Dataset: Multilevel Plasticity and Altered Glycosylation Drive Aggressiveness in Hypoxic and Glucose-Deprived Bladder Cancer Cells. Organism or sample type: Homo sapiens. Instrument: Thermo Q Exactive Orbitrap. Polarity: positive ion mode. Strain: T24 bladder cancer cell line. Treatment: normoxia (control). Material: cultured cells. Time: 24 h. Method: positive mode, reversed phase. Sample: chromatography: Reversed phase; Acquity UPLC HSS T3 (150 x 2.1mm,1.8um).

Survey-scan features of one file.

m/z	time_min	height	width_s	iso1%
130.151	14.72	4.7e4	7	-
111.117	14.72	4.0e4	22	-
1024.896	14.72	4.0e4	10	-
130.164	14.72	3.7e4	19	-
130.119	14.72	3.5e4	27	-
555.499	14.74	8.9e4	266	-
101.060	14.74	6.4e4	171	-
72.045	14.74	5.7e4	174	-
130.168	14.74	4.4e4	11	-
150.048	14.77	4.4e4	10	-
578.443	14.77	4.2e4	11	-
421.366	14.77	3.9e4	14	-
809.583	14.77	3.7e4	22	-
580.510	14.79	7.1e4	265	-
291.253	14.79	4.8e4	26	-
666.462	14.79	4.3e4	43	-
557.513	14.79	4.2e4	19	-
443.443	14.79	3.9e4	15	-
315.253	14.81	4.0e4	30	-
135.080	14.84	6.9e4	141	-
121.065	14.84	5.3e4	61	-
536.539	14.84	4.4e4	42	-
172.152	14.84	3.9e4	18	-
1049.911	14.86	5.7e4	43	-
628.510	14.86	4.8e4	16	-
123.055	14.88	5.3e4	48	-
1036.897	14.88	4.4e4	10	-
463.413	14.88	3.4e4	11	-
136.034	14.90	9.1e4	15	-
536.495	14.90	4.5e4	19	-
455.444	14.90	4.3e4	22	-
171.138	14.90	4.2e4	14	-
582.475	14.93	4.3e4	34	-
505.426	14.93	4.0e4	18	-
155.107	14.93	3.9e4	12	-
149.988	14.93	3.5e4	12	-
133.101	14.95	5.5e4	193	-
453.410	14.95	4.7e4	48	-
110.060	14.95	4.6e4	35	-
451.413	14.95	4.6e4	11	-
176.135	14.95	4.1e4	33	-
618.525	14.97	4.0e4	14	-
135.117	14.97	3.7e4	20	-
572.450	14.99	5.0e4	49	-
836.612	14.99	4.5e4	23	-
566.496	15.02	2.3e5	263	-
576.480	15.02	2.0e5	281	-
590.495	15.02	1.0e5	270	-
568.510	15.02	9.4e4	290	-
506.502	15.02	7.0e4	223	-
543.514	15.02	4.3e4	23	-
164.126	15.04	4.8e4	34	-
546.522	15.04	4.6e4	30	-
463.451	15.04	4.0e4	8	-
150.043	15.04	3.8e4	29	-
1048.897	15.04	3.4e4	12	-
209.154	15.06	4.0e4	38	-
137.132	15.06	4.0e4	14	-
437.397	15.06	3.9e4	7	-
178.032	15.06	3.8e4	10	-
189.110	15.06	3.7e4	27	-
541.499	15.09	7.7e4	269	-
610.182	15.09	6.5e4	134	-
73.065	15.09	6.1e4	132	-
506.471	15.09	5.0e4	34	-
151.037	15.09	4.1e4	27	-
441.428	15.09	4.0e4	22	-
291.253	15.09	3.9e4	20	-
556.511	15.11	1.3e5	239	-
607.488	15.11	5.7e4	75	-
256.175	15.11	4.2e4	34	-
1036.897	15.11	3.3e4	12	-
535.396	15.13	4.5e4	20	-
512.453	15.13	4.3e4	30	-
121.966	15.13	4.3e4	27	-
565.566	15.15	7.9e4	57	-
832.236	15.15	4.9e4	48	-
161.132	15.15	4.2e4	53	-
1009.875	15.15	3.9e4	24	-
421.365	15.15	3.5e4	11	-
215.125	15.18	7.9e4	30	-
161.096	15.18	6.7e4	98	-
85.085	15.18	4.8e4	26	-
125.060	15.18	4.6e4	20	-
1045.875	15.18	4.3e4	19	-
135.980	15.20	2.9e5	20	-
519.512	15.20	7.7e4	258	-
136.005	15.22	2.1e5	19	-
143.106	15.22	4.9e4	34	-
539.466	15.22	4.3e4	8	-
116.071	15.22	4.2e4	19	-
529.500	15.24	1.3e5	294	-
567.499	15.24	8.1e4	229	-
130.043	15.24	4.5e4	31	-
1033.876	15.24	4.2e4	24	-
558.523	15.27	4.9e4	53	-
499.396	15.27	4.4e4	7	-
412.393	15.27	4.4e4	20	-
139.075	15.27	4.3e4	15	-
565.499	15.27	4.3e4	22	-
149.988	15.27	4.1e4	11	-
423.381	15.27	4.0e4	15	-
306.242	15.27	4.0e4	7	-
580.460	15.29	6.3e4	86	-
126.091	15.29	5.8e4	65	-
597.504	15.29	5.1e4	26	-
524.539	15.29	4.2e4	26	-
536.538	15.29	4.1e4	15	-
585.468	15.29	4.0e4	30	-
107.086	15.31	6.8e4	201	-
618.525	15.31	4.5e4	15	-
561.523	15.31	4.5e4	12	-
564.428	15.31	4.0e4	24	-
554.496	15.33	2.7e5	271	-
534.478	15.33	2.6e5	293	-
546.478	15.33	1.9e5	277	-
535.491	15.33	1.5e5	201	-
118.086	15.33	8.9e4	232	-
579.498	15.33	5.7e4	99	-
543.514	15.33	5.0e4	11	-
220.182	15.33	4.1e4	23	-
110.060	15.33	4.1e4	19	-
523.491	15.36	1.4e5	229	-
750.540	15.36	3.8e4	11	-
135.117	15.36	3.8e4	11	-
862.621	15.38	2.9e5	11	46
136.038	15.38	1.8e5	10	-
108.045	15.38	6.8e4	321	-
884.601	15.38	5.5e4	7	-
504.456	15.38	4.7e4	5	-
148.112	15.38	4.3e4	20	-
172.152	15.38	3.9e4	16	-
136.032	15.40	1.1e5	14	-
172.115	15.40	4.1e4	18	-
136.017	15.42	2.7e5	11	-
559.489	15.42	1.0e5	278	-
512.476	15.45	4.6e4	48	-
533.454	15.49	2.3e5	8	-
171.099	15.49	2.0e5	8	-
271.188	15.49	1.8e5	8	-
736.541	15.49	1.7e5	95	-
138.028	15.49	1.5e5	312	-
179.118	15.52	3.0e5	5	-
305.157	15.52	2.1e5	4	-
88.113	15.52	2.0e5	8	-
125.082	15.52	2.0e5	8	-
165.113	15.52	2.0e5	7	-
141.113	15.52	1.9e5	5	-
142.097	15.52	1.9e5	6	-
161.107	15.52	1.8e5	5	-
128.082	15.54	2.4e5	8	-
132.081	15.54	2.4e5	7	-
400.877	15.54	2.2e5	6	-
372.882	15.54	2.1e5	6	-
90.092	15.54	1.8e5	18	-
273.954	15.54	1.7e5	6	-
428.834	15.54	1.7e5	5	-
468.828	15.54	1.7e5	6	-
110.521	15.54	1.7e5	33	-
259.937	15.54	1.6e5	6	-
496.822	15.54	1.1e5	5	-
300.201	15.54	9.6e4	13	-
155.505	15.54	9.1e4	6	-
181.014	15.54	8.7e4	9	-
344.227	15.54	8.6e4	12	-
71.953	15.54	8.3e4	13	-
452.851	15.54	7.7e4	5	-
186.044	15.54	7.6e4	10	-
283.175	15.54	7.1e4	8	-
137.998	15.56	3.0e5	12	-
96.972	15.56	2.9e5	14	-
110.023	15.56	2.8e5	22	-
400.840	15.56	2.4e5	6	-
232.928	15.56	2.1e5	6	-
140.996	15.56	2.0e5	13	-
416.849	15.56	1.9e5	6	-
270.882	15.56	1.8e5	9	-
326.921	15.56	1.8e5	20	-
273.916	15.56	1.8e5	5	-
332.852	15.56	1.8e5	6	-
326.884	15.56	1.7e5	6	-
338.869	15.56	1.4e5	6	-
90.508	15.56	1.3e5	24	-
143.959	15.56	1.3e5	18	-
311.908	15.56	1.3e5	6	-
285.857	15.56	1.2e5	6	-
269.921	15.56	1.1e5	15	-
195.020	15.56	9.9e4	8	-
168.980	15.56	9.7e4	10	-
127.954	15.56	9.5e4	16	-
214.015	15.56	9.4e4	9	-
127.073	15.56	7.3e4	13	-
91.025	15.56	7.2e4	10	-
143.981	15.56	6.7e4	8	-
173.929	15.56	6.6e4	9	-
104.908	15.56	6.3e4	13	-
295.930	15.56	5.1e4	5	-
158.986	15.58	3.1e5	14	-
215.125	15.58	1.2e5	14	-
105.492	15.58	1.2e5	16	-
